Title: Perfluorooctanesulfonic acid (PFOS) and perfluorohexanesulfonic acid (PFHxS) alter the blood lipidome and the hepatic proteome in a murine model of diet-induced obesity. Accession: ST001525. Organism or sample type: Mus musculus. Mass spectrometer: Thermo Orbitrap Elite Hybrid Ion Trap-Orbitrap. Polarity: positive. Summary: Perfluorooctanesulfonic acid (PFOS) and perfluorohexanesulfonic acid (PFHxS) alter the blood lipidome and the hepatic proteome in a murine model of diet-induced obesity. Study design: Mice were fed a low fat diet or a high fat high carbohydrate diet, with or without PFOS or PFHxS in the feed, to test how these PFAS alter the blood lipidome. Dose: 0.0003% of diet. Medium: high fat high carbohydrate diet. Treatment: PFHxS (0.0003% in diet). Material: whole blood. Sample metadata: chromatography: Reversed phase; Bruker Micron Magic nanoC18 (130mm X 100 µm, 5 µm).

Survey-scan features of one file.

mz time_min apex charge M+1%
753.613 51.15 4.2e4 1 49
780.551 51.15 4.1e4 - -
785.587 51.15 4.0e4 - -
597.412 51.22 6.9e4 1 37
494.325 51.41 3.9e4 1 28
520.339 51.48 2.2e5 1 22
399.080 51.55 4.5e4 2 64
352.340 51.69 5.2e5 1 16
358.067 51.69 9.5e4 - -
451.164 52.56 3.1e5 1 20
473.146 52.60 1.3e5 1 14
494.324 52.64 3.9e4 - -
395.102 52.83 8.0e4 1 12
502.330 53.08 4.0e4 1 23
776.233 53.50 7.3e5 1 74
925.270 53.60 8.3e4 1 76
